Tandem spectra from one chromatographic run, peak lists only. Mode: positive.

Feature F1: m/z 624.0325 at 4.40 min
strong (>30%): 622.029
medium (5-30%): 477.989 540.005
weak (<5%): 393.970 455.984 475.993 558.015

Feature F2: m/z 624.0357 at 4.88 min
strong (>30%): 622.030
medium (5-30%): 477.989 540.005 558.015
weak (<5%): 393.969 455.988 475.994

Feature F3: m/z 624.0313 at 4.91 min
strong (>30%): 622.030
medium (5-30%): 477.989 540.006 558.017
weak (<5%): 393.971

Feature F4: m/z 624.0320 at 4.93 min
strong (>30%): 622.030
medium (5-30%): 540.005 558.016
weak (<5%): 393.969 455.988 475.993 477.989 624.033

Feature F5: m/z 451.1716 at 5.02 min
strong (>30%): 451.173
medium (5-30%): 101.950 117.018 127.971 133.061 135.115 163.066 165.034 167.997 175.017 176.937 181.022 184.074 188.930 202.164 203.170 213.979 227.211 238.157 261.170 275.166 277.129 306.084 306.868 316.870 317.102 323.068 330.012 333.089 348.084 373.987 377.101 388.171 391.058 415.284 433.164

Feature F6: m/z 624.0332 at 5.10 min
strong (>30%): 622.029
medium (5-30%): 540.005 558.014
weak (<5%): 393.970 477.989

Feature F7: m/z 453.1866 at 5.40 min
strong (>30%): 453.189
medium (5-30%): 133.064 133.105 176.995 319.113 360.977
weak (<5%): 119.085 135.080 137.053 145.015 151.075 158.999 162.951 165.087 167.039 173.059 179.104 184.073 203.020 243.003 257.129 267.163 276.094 277.065 277.896 288.208 303.124 306.125 313.090 324.249 325.975 328.874 329.090 336.971 358.415 451.170

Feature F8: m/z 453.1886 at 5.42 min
strong (>30%): 453.188
medium (5-30%): 133.063 135.082 319.116
weak (<5%): 119.085 120.086 143.006 159.015 173.018 189.021 189.040 190.012 221.032 225.050 227.052 231.882 234.084 263.050 277.088 289.115 341.235 353.096 354.096 355.092 358.129 360.011 380.395 383.028 390.964 392.141 393.186 393.822 397.118 419.410 446.027 451.167

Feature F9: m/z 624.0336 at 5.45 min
strong (>30%): 622.030
medium (5-30%): 477.989 540.006 558.015
weak (<5%): 393.970 455.988 475.992 624.033

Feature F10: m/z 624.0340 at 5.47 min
strong (>30%): 622.030
medium (5-30%): 477.989 540.005
weak (<5%): 393.969 558.016

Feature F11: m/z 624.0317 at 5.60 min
strong (>30%): 622.029
medium (5-30%): 477.990 540.005 558.016
weak (<5%): 393.969 455.986 475.992

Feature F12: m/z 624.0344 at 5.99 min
strong (>30%): 622.030
medium (5-30%): 540.006
weak (<5%): 393.970 455.985 477.989 558.016

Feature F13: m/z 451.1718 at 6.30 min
strong (>30%): 451.174
medium (5-30%): 104.109 124.043 133.066 135.075 179.101 184.071 188.916 199.122 205.922 209.116 236.226 254.856 264.972 267.118 271.845 278.985 309.054 309.712 311.256 313.263 329.846 337.169 337.279 338.347 341.385 350.740 351.113 359.251 362.814 365.119 369.050 393.213 395.735 446.165 447.987

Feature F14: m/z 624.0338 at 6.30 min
strong (>30%): 622.029
medium (5-30%): 477.989 540.005 558.016
weak (<5%): 393.970 475.994

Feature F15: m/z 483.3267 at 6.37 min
strong (>30%): 104.107 184.073
medium (5-30%): 95.085 109.100 124.998 133.064 133.103 154.995 166.062 181.000 185.074 187.034 197.897 205.112 207.149 216.066 220.060 229.072 242.932 258.111 299.249 299.272 301.256 311.954 327.184 334.097 339.273 340.316 371.689 386.952 411.472 422.092 439.018 461.136 464.331 478.224

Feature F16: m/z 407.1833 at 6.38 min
strong (>30%): 407.185
medium (5-30%): 104.114 112.991 122.017 136.918 163.147 166.068 184.075 196.902 200.916 225.039 233.944 255.162 256.917 263.117 273.952 274.108 277.141 279.877 280.321 285.960 287.359 287.929 296.046 301.900 313.219 321.215 325.182 325.742 341.187 358.224 363.251 365.203 366.048 386.061 405.265

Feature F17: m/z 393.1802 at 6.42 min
strong (>30%): 393.179
medium (5-30%): 107.058 110.981 115.963 120.977 149.022 177.014 177.095 205.908 223.132 248.944 252.059 254.018 254.926 267.978 269.929 289.847 290.009 299.132 303.191 309.902 313.912 319.001 343.191 368.933 373.965 377.355

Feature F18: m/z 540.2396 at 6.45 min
strong (>30%): 184.072
medium (5-30%): 109.104 112.988 132.053 136.934 146.988 210.968 222.000 223.956 231.070 241.059 247.022 256.919 271.173 280.893 301.989 305.054 309.964 311.986 318.995 319.134 319.194 330.073 337.271 341.164 343.193 346.948 361.206 379.107 386.224 390.255 394.086 433.224 444.854 497.185 505.422

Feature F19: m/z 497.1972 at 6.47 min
strong (>30%): 337.270 457.230 473.195
medium (5-30%): 120.965 156.042 172.953 176.991 184.072 192.956 195.000 228.977 230.906 313.277 319.190 329.148 337.200 377.261 439.221 455.188 456.191 458.229 474.201 475.196 495.357
weak (<5%): 154.944 187.170 230.991 253.986 289.003 313.113 326.043 338.282 359.246 361.234 367.961 374.333

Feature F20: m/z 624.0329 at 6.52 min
strong (>30%): 622.030
medium (5-30%): 540.007 558.016
weak (<5%): 393.971 455.987 475.993 477.988

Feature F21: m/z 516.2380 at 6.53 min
strong (>30%): 184.074
medium (5-30%): 104.107 124.999 258.108 337.273 502.330

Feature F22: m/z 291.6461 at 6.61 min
strong (>30%): 136.932 210.964 249.184 250.186
medium (5-30%): 92.060 95.092 101.946 102.928 104.107 118.919 119.082 124.999 126.006 130.025 134.103 138.977 140.030 154.942 155.960 158.933 159.113 172.949 180.957 184.072 198.967 201.000 205.044 218.021 219.139 222.989 228.979 233.153 234.153 247.050 251.190 289.023

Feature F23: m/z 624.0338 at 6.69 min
strong (>30%): 622.029
medium (5-30%): 477.990 540.005
weak (<5%): 393.971 475.992 558.015 624.031

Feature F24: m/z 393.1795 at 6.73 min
strong (>30%): 393.179
medium (5-30%): 149.020 247.932 369.949
weak (<5%): 154.944 212.024 235.133 260.890 269.981 284.877 301.170 307.140 310.993 317.990 319.988 320.013 354.222 355.974 385.005

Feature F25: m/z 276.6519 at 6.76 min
strong (>30%): 104.107 112.992 118.921 125.001 136.930 162.948 180.957 184.072
medium (5-30%): 72.948 105.107 118.894 125.025 131.001 134.078 150.039 150.983 154.940 163.021 166.066 168.077 169.049 172.951 180.912 181.024 185.079 188.914 189.045 210.967 214.967 224.106 228.975 236.981 238.117 252.960 256.005 258.190

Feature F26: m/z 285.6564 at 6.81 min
strong (>30%): 104.108 112.988 118.921 136.932 154.940 162.948 184.072 192.956
medium (5-30%): 102.929 105.111 119.930 124.999 130.028 139.029 141.036 143.006 144.914 146.929 163.949 172.954 180.960 181.920 190.960 210.969 213.970 216.981 226.019 228.983 229.995 243.936 249.971 252.059 254.993 262.084 272.989 277.156

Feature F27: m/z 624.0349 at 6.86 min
strong (>30%): 622.030
medium (5-30%): 477.990 540.005 558.016
weak (<5%): 393.970 475.993

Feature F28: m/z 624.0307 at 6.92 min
strong (>30%): 622.027
medium (5-30%): 477.987 540.004 558.013
weak (<5%): 393.969 455.984 475.990

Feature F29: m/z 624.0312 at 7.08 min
strong (>30%): 622.029
medium (5-30%): 477.988 540.004
weak (<5%): 393.970 413.975 558.016

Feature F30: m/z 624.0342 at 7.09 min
strong (>30%): 622.030
medium (5-30%): 477.989 540.006
weak (<5%): 393.970 455.987 475.994 558.015

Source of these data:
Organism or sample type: Homo sapiens
MS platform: maXis
Study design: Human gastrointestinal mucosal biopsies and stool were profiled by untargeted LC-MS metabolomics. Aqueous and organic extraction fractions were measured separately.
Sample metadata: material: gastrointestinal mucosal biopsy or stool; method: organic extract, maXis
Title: Human dataset
Tags: Human, Gastrointestinal tract
Accession: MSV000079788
